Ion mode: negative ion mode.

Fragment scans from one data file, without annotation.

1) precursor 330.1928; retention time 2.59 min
# mass/charge	I(rel)
74.0236	100
166.0535	5
330.1920	3

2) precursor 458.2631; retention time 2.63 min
# mass/charge	I(rel)
53.0173	3
65.0804	3
77.9242	3
82.0650	3
87.0552	20
88.0389	4
130.0864	74
141.0657	4
143.1185	6
158.0928	100
186.1243	3
187.1084	18
196.9364	3
219.1739	30
242.1875	7
263.8827	3
441.9218	3

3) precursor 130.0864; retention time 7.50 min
# mass/charge	I(rel)
61.9872	4
64.0055	3
65.0134	100
88.0182	5
89.0134	86
90.0086	9
103.0291	7
104.0244	3
130.0864	13

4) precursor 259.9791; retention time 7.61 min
# mass/charge	I(rel)
54.8958	25
78.9177	94
92.1191	19
109.1328	21
176.8669	22
197.0761	24
208.9142	24
219.0930	100
219.1058	71
230.8853	22

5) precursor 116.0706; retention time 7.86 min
# mass/charge	I(rel)
58.0287	6
59.0127	3
64.0181	3
65.0133	28
72.0443	3
73.0283	5
73.0396	7
74.0236	19
89.0134	68
90.0086	100
116.0708	10

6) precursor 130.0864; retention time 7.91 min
# mass/charge	I(rel)
64.0055	3
65.0134	100
88.0182	6
89.0134	90
90.0087	8
103.0291	7
104.0244	3
130.0864	34

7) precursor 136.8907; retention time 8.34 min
# mass/charge	I(rel)
99.9247	1
136.8909	100

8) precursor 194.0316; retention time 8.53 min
# mass/charge	I(rel)
58.0286	2
65.0135	3
65.9973	4
66.0086	5
67.0290	2
68.0130	2
81.0446	8
82.0288	3
82.0399	17
83.0240	6
97.0396	2
99.0189	21
108.0193	21
109.0397	8
110.0237	6
110.0350	2
124.0143	16
124.0505	5
126.0299	25
130.9919	2
132.0555	4
151.0254	100
152.0457	3
152.0571	8
158.8460	73
166.0367	2
167.0354	2
194.0318	9

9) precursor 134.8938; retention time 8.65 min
# mass/charge	I(rel)
99.9247	2
134.8937	100

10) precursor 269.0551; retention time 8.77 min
# mass/charge	I(rel)
65.0134	11
65.9974	9
66.0087	3
74.0651	2
81.0447	5
82.0399	10
83.0240	5
92.9270	47
94.9240	27
101.0345	8
106.0401	14
107.0353	2
109.0398	3
115.0503	15
120.0556	4
121.0511	2
125.0348	14
130.0404	2
130.8883	4
132.0558	5
133.0404	3
143.0454	100
145.0511	3
146.0357	2
147.0671	3
157.0512	3
209.1051	2

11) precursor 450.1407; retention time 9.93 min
# mass/charge	I(rel)
54.9920	5
58.9375	4
71.0126	8
74.0935	4
113.0235	38
164.0570	9
216.9193	4
220.0839	100
307.9988	5
325.1788	6

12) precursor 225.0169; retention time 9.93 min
# mass/charge	I(rel)
57.0334	2
65.0133	18
65.9974	2
66.0086	9
72.9419	5
78.9579	100
81.0445	2
82.0399	6
89.0134	8
90.0087	2
91.0291	6
92.0243	5
96.9686	50
105.0446	4
106.0399	18
107.0352	2
116.0242	5
120.0557	4
120.9687	34
130.0400	6
130.8882	2
131.0353	5
132.0558	7
133.0509	5
141.0007	5
144.0558	6
145.0510	2
156.0561	14
157.0515	8
159.0669	5
171.0666	11
183.0669	8
185.0703	12
198.0780	16
199.0621	2
225.0168	95

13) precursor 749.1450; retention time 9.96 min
# mass/charge	I(rel)
52.9082	16
70.0328	18
92.1201	18
120.0407	21
134.9416	22
143.8726	18
168.9990	31
170.1900	20
182.0303	25
196.8640	24
312.0846	20
366.0693	25
457.0850	27
516.1221	100
563.4802	21
576.6188	23
576.6699	21
586.2794	22
594.4357	20
639.2052	21
647.2955	21

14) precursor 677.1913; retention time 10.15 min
# mass/charge	I(rel)
70.8938	66
72.0863	67
168.9983	100
199.2187	74
223.8533	72
342.1161	78
448.9969	77
500.0563	73
544.1320	68
547.3865	89
599.3691	78

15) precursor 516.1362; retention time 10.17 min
# mass/charge	I(rel)
52.0657	2
83.0129	3
83.0492	3
85.0281	4
87.0076	100
88.0108	3
95.0127	3
95.0491	26
97.0284	4
102.9875	3
109.0284	10
111.0441	35
113.0232	5
123.0442	3
125.0235	36
126.9878	4
127.0001	3
127.0391	3
129.0027	3
129.0183	4
136.0392	3
137.0234	12
138.0548	10
139.0392	24
149.0238	3
151.0006	2
151.0390	3
154.0502	4
167.0343	47
168.9983	13
180.9995	3
182.0306	5
222.2444	11
223.0091	3
389.9406	3
428.7186	2

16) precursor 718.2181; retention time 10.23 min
# mass/charge	I(rel)
69.0089	12
87.0076	100
93.0210	11
178.8920	10
182.9695	10
219.7788	96
304.6982	11
425.5208	13
481.5670	13
494.1526	23

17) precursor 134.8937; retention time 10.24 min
# mass/charge	I(rel)
65.0133	1
99.9247	2
134.8937	100

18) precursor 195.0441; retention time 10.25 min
# mass/charge	I(rel)
65.0134	2
70.9449	13
72.9419	9
79.9561	2
87.9715	3
89.9685	2
142.0401	2
158.8461	2
160.8413	100
169.0512	3
176.8945	3

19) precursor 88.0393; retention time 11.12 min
# mass/charge	I(rel)
50.0024	1
59.0126	5
62.0024	14
71.0127	1
77.9973	1
88.0393	100

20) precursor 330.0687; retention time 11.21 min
# mass/charge	I(rel)
53.0527	5
55.9514	5
57.9745	29
61.9872	10
66.0622	7
78.9579	100
82.0399	5
96.9686	33
105.0182	8
106.0402	7
107.0350	8
108.0560	6
115.1064	5
115.9197	7
116.9278	10
134.0465	33
141.0034	26
194.0524	7
195.0062	9
251.0026	6
258.7646	5
321.0703	6

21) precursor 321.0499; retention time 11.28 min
# mass/charge	I(rel)
78.9579	100
96.9685	21
125.0347	44
176.9952	10
195.0061	20

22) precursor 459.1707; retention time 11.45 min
# mass/charge	I(rel)
65.0131	4
105.9587	4
118.0267	4
129.9294	4
140.1788	5
142.0711	4
145.0611	6
147.1289	4
181.0804	4
278.0640	24
279.0478	100
280.0498	8
289.2544	4
296.0739	4
303.1123	5

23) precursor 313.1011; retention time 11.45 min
# mass/charge	I(rel)
109.0396	4
125.0347	3
127.0503	20
128.0345	7
145.0610	100
168.0143	7
278.0636	5
279.0476	27

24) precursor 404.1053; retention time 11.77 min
# mass/charge	I(rel)
61.9872	100

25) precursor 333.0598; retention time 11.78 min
# mass/charge	I(rel)
78.9579	57
96.9685	5
152.9950	100

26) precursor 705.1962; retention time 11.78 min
# mass/charge	I(rel)
50.0295	4
59.0126	5
71.0126	9
89.0234	5
91.0652	4
101.0233	10
113.0235	16
141.0037	41
141.0162	35
152.9947	8
153.0036	5
153.0161	19
165.0164	5
183.0146	7
183.0267	28
195.0142	22
195.0270	5
199.2153	5
243.0361	100
244.0380	5
265.7471	5
303.1114	11

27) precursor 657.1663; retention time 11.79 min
# mass/charge	I(rel)
78.9579	33
96.9685	3
152.9950	100
315.0486	4

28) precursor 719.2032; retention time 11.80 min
# mass/charge	I(rel)
59.0126	9
89.0231	12
148.8180	7
215.9220	29
215.9348	100
236.8637	7
241.2162	7
341.1070	8
490.0349	8
514.9039	7

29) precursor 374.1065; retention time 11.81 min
# mass/charge	I(rel)
50.9354	25
62.9385	26
78.9578	34
87.0076	100
89.0232	42
96.9044	31
101.0957	25
245.1088	29
266.7423	32

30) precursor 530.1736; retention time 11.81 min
# mass/charge	I(rel)
59.0127	21
128.0345	100
144.0659	25
161.0233	18
188.0559	79
192.9045	21
196.7881	24
196.7973	21
231.9807	24
243.0633	19
246.9059	21
261.0973	19
322.6892	19
356.7322	25
461.5634	25
